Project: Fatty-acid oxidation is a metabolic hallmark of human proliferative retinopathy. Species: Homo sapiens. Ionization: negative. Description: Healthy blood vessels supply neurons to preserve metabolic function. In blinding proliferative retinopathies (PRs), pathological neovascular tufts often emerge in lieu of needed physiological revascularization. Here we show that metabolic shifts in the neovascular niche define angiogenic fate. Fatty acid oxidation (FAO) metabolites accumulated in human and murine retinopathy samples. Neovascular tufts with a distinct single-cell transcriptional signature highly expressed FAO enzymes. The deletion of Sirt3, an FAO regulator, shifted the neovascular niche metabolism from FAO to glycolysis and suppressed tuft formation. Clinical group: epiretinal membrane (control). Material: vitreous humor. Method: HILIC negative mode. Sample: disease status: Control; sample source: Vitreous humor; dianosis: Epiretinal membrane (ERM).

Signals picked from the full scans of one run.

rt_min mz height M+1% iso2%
3.68 469.289 1.6e5 - -
3.68 255.108 1.8e6 - -
3.68 211.064 5.3e5 - -
3.68 419.114 4.0e5 - -
3.68 174.108 3.1e5 - -
3.68 174.059 2.9e5 - -
3.68 643.365 1.6e5 - -
3.68 381.010 1.6e5 - -
3.69 364.239 5.9e5 - -
3.69 212.086 3.7e5 - -
3.69 248.997 2.2e5 - -
3.69 223.031 2.0e5 - -
3.69 337.111 6.4e5 - -
3.69 467.302 4.2e5 - -
3.69 169.017 3.8e5 - -
3.69 179.056 3.2e5 - -
3.69 122.022 2.9e5 - -
3.69 554.372 2.6e5 - -
3.69 264.016 2.4e5 - -
3.69 617.349 2.3e5 - -
3.69 385.008 2.2e5 - -
3.69 209.073 2.2e5 - -
3.69 739.003 2.1e5 - -
3.69 450.295 2.0e5 - -
3.69 257.070 1.9e5 - -
3.69 727.364 1.8e5 - -
3.70 124.991 1.4e6 - -
3.70 467.012 1.8e5 - -
3.70 256.111 1.7e5 - -
3.70 383.234 1.9e5 - -
3.71 567.029 3.0e5 - -
3.71 420.265 1.9e5 - -
3.71 188.018 4.1e5 - -
3.71 463.307 4.1e5 - -
3.71 223.009 2.4e5 - -
3.71 439.307 1.9e5 - -
3.71 416.270 2.5e5 - -
3.72 175.035 2.2e5 - -
3.72 212.064 4.1e5 - -
3.73 551.359 2.2e5 - -
3.73 147.066 1.7e5 - -
3.73 83.011 1.6e5 - -
3.74 101.061 2.6e5 - -
3.74 103.036 1.7e5 - -
3.75 133.051 1.2e6 - -
3.75 140.993 2.3e5 - -
3.75 508.318 2.6e5 - -
3.75 493.318 2.4e5 - -
3.75 649.033 2.1e5 - -
3.75 489.284 2.0e5 - -
3.75 523.328 1.7e5 - -
3.76 124.991 1.4e6 - -
3.76 494.302 7.2e5 - -
3.76 303.005 2.5e5 - -
3.76 175.051 2.2e5 - -
3.76 495.007 2.2e5 - -
3.76 278.154 2.0e5 - -
3.76 223.031 1.9e5 - -
3.76 510.296 1.8e5 - -
3.76 161.046 1.8e5 - -
3.76 481.318 3.1e5 - -
3.76 385.047 2.3e5 - -
3.76 391.238 1.8e5 - -
3.76 117.001 1.7e5 - -
3.77 285.047 2.1e5 - -
3.77 425.292 6.6e5 - -
3.77 242.176 6.3e5 - -
3.77 195.051 4.4e5 - -
3.77 214.082 3.2e5 - -
3.77 435.276 3.1e5 - -
3.77 554.372 2.3e5 - -
3.77 175.035 2.2e5 - -
3.77 119.035 2.0e5 - -
3.77 451.308 1.9e5 - -
3.77 673.377 1.8e5 - -
3.78 434.299 3.5e5 - -
3.78 486.315 3.0e5 - -
3.78 299.006 2.3e5 - -
3.78 475.307 2.1e5 - -
3.78 377.056 1.8e5 - -
3.78 101.024 1.5e6 - -
3.78 94.981 1.3e6 - -
3.78 108.996 1.0e6 - -
3.78 217.003 7.3e5 - -
3.78 114.020 2.7e5 - -
3.78 317.021 2.2e5 - -
3.78 431.281 1.6e5 - -
3.78 119.017 8.8e5 - -
3.78 186.974 5.9e5 - -
3.78 295.053 2.0e5 - -
3.79 213.049 1.1e6 - -
3.79 365.223 4.8e5 - -
3.79 303.044 4.1e5 - -
3.79 76.970 3.3e5 - -
3.79 691.388 2.6e5 - -
3.79 220.065 1.9e5 - -
3.79 643.364 1.8e5 - -
3.79 199.171 1.7e5 - -
3.79 537.343 4.9e5 - -
3.79 253.075 4.9e5 - -
3.79 113.036 3.3e5 - -
3.79 331.000 3.3e5 - -
3.79 235.112 3.0e5 - -
3.79 495.304 2.5e5 - -
3.79 450.324 2.3e5 - -
3.79 225.063 1.6e5 - -
3.80 139.038 1.4e6 4 -
3.80 176.984 3.6e5 - -
3.80 205.160 1.6e5 - -
3.80 160.911 1.9e5 - -
3.80 304.170 1.8e5 - -
3.81 104.035 1.6e6 - -
3.81 340.051 2.5e5 - -
3.81 200.989 2.1e5 - -
3.81 442.271 2.0e5 - -
3.81 142.012 1.8e5 - -
3.81 515.300 1.6e5 - -
3.81 113.022 1.7e6 - -
3.81 422.054 1.8e5 - -
3.81 527.323 1.7e5 - -
3.82 141.004 3.7e5 - -
3.82 205.054 2.1e5 - -
3.82 599.382 2.1e5 - -
3.82 154.947 2.0e5 - -
3.82 236.065 1.0e6 - -
3.82 468.286 5.4e5 - -
3.82 258.047 3.3e5 - -
3.82 169.017 2.7e5 - -
3.82 433.297 1.3e6 - -
3.82 390.255 4.0e5 - -
3.82 526.346 3.0e5 - -
3.82 493.318 2.7e5 - -
3.82 177.047 2.6e5 - -
3.82 267.091 2.4e5 - -
3.83 183.064 5.2e5 - -
3.83 328.985 2.4e5 - -
3.83 414.255 2.2e5 - -
3.83 391.238 1.7e5 - -
3.83 456.017 1.7e5 - -
3.83 280.092 2.2e5 - -
3.83 246.981 1.9e5 - -
3.84 513.056 4.3e5 - -
3.84 184.005 1.7e5 - -
3.84 208.021 1.8e5 - -
3.85 268.041 6.7e5 - -
3.85 157.048 4.1e5 - -
3.85 214.082 2.7e5 - -
3.85 178.087 1.7e5 - -
3.85 225.036 1.7e5 - -
3.85 585.365 1.7e5 - -
3.85 267.046 1.8e6 - -
3.85 155.002 7.6e5 - -
3.85 213.074 3.2e5 - -
3.85 497.313 2.5e5 - -
3.85 453.035 1.9e5 - -
3.85 372.027 1.8e5 - -
3.85 596.056 1.7e5 - -
3.85 289.028 4.0e5 - -
3.85 263.104 2.6e5 - -
3.85 137.036 1.6e5 - -
3.86 207.025 2.2e5 - -
3.86 254.961 1.7e5 - -
3.86 329.128 6.2e5 - -
3.86 74.025 4.7e5 - -
3.86 371.032 2.7e5 - -
3.86 231.060 1.9e5 - -
3.87 431.053 1.0e6 - -
3.87 230.065 9.0e5 - -
3.87 514.051 3.3e5 - -
3.87 595.060 2.4e5 - -
3.87 290.024 2.4e5 - -
3.87 212.055 2.3e5 - -
3.87 374.015 2.0e5 - -
3.87 82.003 1.8e5 - -
3.87 350.044 6.0e5 - -
3.87 105.044 4.6e5 - -
3.87 543.354 3.1e5 - -
3.87 172.023 3.1e5 - -
3.87 554.372 2.6e5 - -
3.87 197.043 2.4e5 - -
3.88 103.044 4.3e5 - -
3.88 569.372 3.4e5 - -
3.88 88.040 2.5e5 - -
3.88 187.047 2.2e5 - -
3.88 349.050 1.6e6 6 -
3.88 216.049 1.5e6 6 -
3.88 432.047 3.8e5 - -
3.89 130.051 6.2e5 - -
3.89 169.048 3.6e5 - -
3.89 311.073 2.0e5 - -
3.89 581.044 4.9e5 18 -
3.89 162.920 2.0e5 - -
3.89 268.049 1.9e5 - -
3.89 123.006 1.7e5 - -
3.89 129.006 1.8e5 - -
3.89 206.946 1.7e5 - -
3.90 663.048 2.5e5 - -
3.90 100.497 1.9e5 - -
3.90 242.065 1.8e5 - -
3.90 168.078 8.8e5 - -
3.90 283.264 2.5e5 - -
3.90 239.015 2.3e5 - -
3.90 485.025 1.8e5 - -
3.91 212.065 3.5e5 - -
3.91 293.023 3.1e5 - -
3.91 553.338 2.1e5 - -
3.91 499.040 1.1e6 17 -
3.91 275.012 9.6e5 10 -
3.91 365.045 8.0e5 - -
3.91 357.016 6.6e5 - -
3.91 211.020 5.6e5 - -
3.91 447.048 5.2e5 - -
3.91 439.019 4.5e5 - -
3.91 250.081 4.2e5 - -
3.91 160.911 2.5e5 - -
3.91 521.021 2.0e5 - -
3.92 529.338 9.8e5 - -
3.92 129.017 7.3e5 - -
3.92 297.057 6.7e5 - -
3.92 379.061 4.5e5 - -
3.92 321.018 3.3e5 - -
3.92 160.922 2.1e5 - -
3.92 111.006 1.9e5 - -
3.92 108.991 1.9e5 - -
3.92 173.032 4.9e5 - -
3.92 210.089 2.9e5 - -
3.92 529.050 2.9e5 - -
3.92 214.079 2.1e5 - -
3.92 92.928 8.8e5 - -
3.92 192.931 5.1e5 - -
3.92 256.532 4.4e5 - -
3.92 336.037 3.8e5 - -
3.92 604.896 3.0e5 - -
3.92 403.022 2.1e5 - -
3.93 190.933 4.8e5 - -
3.93 461.064 3.5e5 - -
3.93 557.335 3.4e5 - -
3.93 212.086 3.3e5 - -
3.93 320.971 3.0e5 - -
3.93 153.017 2.4e5 - -
3.93 158.912 1.9e5 - -
3.93 87.045 1.8e5 - -
3.93 141.012 1.5e6 - -
3.93 409.071 2.8e5 - -
3.93 161.994 2.3e5 - -
3.93 402.975 2.0e5 - -
3.93 477.059 1.8e5 - -
3.93 543.317 1.8e5 - -
3.94 143.033 1.4e6 - -
3.94 283.041 1.1e6 - -
3.94 193.010 5.6e5 - -
3.94 444.985 5.2e5 - -
3.94 169.990 5.2e5 - -
3.94 395.055 4.2e5 - -
3.94 512.312 3.7e5 - -
3.94 472.281 2.7e5 - -
3.94 598.397 2.5e5 - -
3.94 526.988 2.5e5 - -
3.94 125.022 2.4e5 - -
3.94 515.323 1.7e6 35 -
3.94 555.356 1.5e6 35 -
3.94 280.979 1.2e6 - -
3.94 362.982 8.6e5 - -
3.94 581.371 3.8e5 - -
3.94 538.327 3.8e5 50 -
3.94 364.979 3.4e5 - -
3.94 530.341 3.0e5 - -
3.94 522.297 3.0e5 - -
3.94 117.372 2.8e5 - -
3.94 439.082 2.6e5 - -
3.94 213.074 2.2e5 - -
3.94 536.312 2.1e5 - -
3.94 565.340 2.0e5 - -
3.94 152.033 1.9e5 - -
3.94 238.968 1.9e5 - -
3.94 241.069 1.9e5 - -
3.94 501.299 1.8e5 - -
3.94 725.391 1.7e5 - -
3.95 327.068 1.0e6 - -
3.95 498.297 8.9e5 25 -
3.95 567.356 7.0e5 - -
3.95 174.002 5.3e5 - -
3.95 392.993 5.2e5 - -
3.95 584.382 4.2e5 - -
3.95 241.030 3.6e5 - -
3.95 282.976 3.6e5 - -
3.95 583.351 3.5e5 20 -
3.95 474.996 2.9e5 - -
3.95 340.935 2.7e5 - -
3.95 689.417 2.6e5 - -
3.95 117.976 2.5e5 - -
3.95 186.973 1.8e5 - -
3.95 420.728 1.8e5 - -
3.95 198.976 8.3e5 - -
3.95 524.312 7.5e5 40 -
3.95 425.066 5.3e5 - -
3.95 212.064 3.8e5 - -
3.95 277.005 3.7e5 - -
3.95 571.351 3.5e5 - -
3.95 393.089 3.2e5 - -
3.95 338.938 2.9e5 - -
3.95 473.265 2.8e5 - -
3.95 130.087 2.3e5 - -
3.95 226.924 2.3e5 - -
3.95 499.280 2.3e5 - -
3.95 597.366 2.1e5 - -
3.95 231.049 2.0e5 - -
3.95 423.003 1.9e5 - -
3.96 269.088 6.3e5 - -
3.96 258.997 6.2e5 - -
3.96 310.989 6.1e5 - -
3.96 341.000 4.5e5 - -
3.96 312.986 2.6e5 - -
3.96 283.086 2.3e5 - -
3.96 258.931 2.2e5 - -
3.96 316.956 3.9e5 - -
3.96 256.934 3.5e5 - -
3.96 165.042 3.3e5 - -
3.96 250.968 2.9e5 - -
3.96 370.945 2.1e5 - -
3.96 288.942 2.1e5 - -
3.96 420.941 2.0e5 - -
3.96 162.996 9.9e5 - -
3.96 228.986 5.1e5 - -
3.96 115.040 4.1e5 - -
3.96 105.044 3.8e5 - -
3.96 102.957 3.4e5 - -
3.96 368.948 3.0e5 - -
3.96 273.012 2.8e5 - -
3.96 249.977 2.6e5 - -
3.96 314.893 2.2e5 - -
3.96 174.931 2.1e5 - -
3.96 230.983 2.0e5 - -
3.96 346.901 2.0e5 - -
3.97 133.051 3.9e5 - -
3.97 103.037 3.4e5 - -
3.97 144.067 3.3e5 - -
3.97 147.987 7.4e5 - -
3.97 322.856 5.2e5 - -
3.97 186.114 5.1e5 - -
3.97 145.014 5.1e5 - -
3.97 264.897 4.5e5 - -
3.97 288.986 3.2e5 - -
3.97 232.890 2.6e5 - -
3.97 212.067 2.2e5 - -
3.97 374.914 2.2e5 - -
3.97 149.983 2.2e5 - -
3.97 380.815 1.8e5 - -
3.98 210.089 9.9e5 - -
3.98 136.892 6.6e5 - -
3.98 286.945 3.4e5 - -
3.98 274.052 2.6e5 - -
3.98 177.023 2.2e5 - -
3.98 344.904 2.1e5 - -
3.98 262.900 3.9e5 - -
3.98 320.859 3.9e5 - -
3.98 74.025 3.9e5 - -
3.98 163.061 3.6e5 - -
3.98 163.025 3.4e5 - -
3.98 173.057 3.0e5 - -
3.98 135.895 2.9e5 - -
3.98 142.051 2.6e5 - -
3.98 88.040 2.5e5 - -
3.98 324.853 2.2e5 - -
3.99 468.327 1.1e6 34 -
3.99 195.811 1.0e6 - -
3.99 116.035 9.9e5 - -
3.99 132.997 7.7e5 - -
3.99 254.080 7.0e5 - -
3.99 231.099 3.7e5 - -
3.99 128.999 3.4e5 - -
3.99 130.957 3.1e5 - -
3.99 96.970 3.0e5 - -
3.99 376.911 2.6e5 - -
3.99 560.593 2.6e5 - -
3.99 200.061 2.0e5 - -
3.99 75.009 1.7e5 - -
3.99 127.001 1.6e6 - -
3.99 205.017 1.6e6 - -
3.99 326.760 9.4e5 - -
3.99 257.819 7.8e5 - -
3.99 201.058 6.8e5 - -
3.99 206.939 6.4e5 - -
3.99 255.822 6.0e5 - -
3.99 384.719 4.3e5 - -
3.99 174.017 3.8e5 - -
3.99 500.636 2.7e5 - -
3.99 138.875 2.6e5 - -
3.99 158.046 2.2e5 - -
3.99 558.596 2.2e5 - -
3.99 529.294 1.7e5 - -
3.99 204.942 7.4e5 - -
3.99 442.678 4.8e5 - -
4.00 208.845 1.8e6 - -
4.00 324.763 6.4e5 - -
4.00 444.674 5.4e5 - -
4.00 446.671 3.5e5 - -
4.00 125.001 3.5e5 - -
4.00 388.712 2.7e5 - -
4.00 224.947 2.6e5 - -
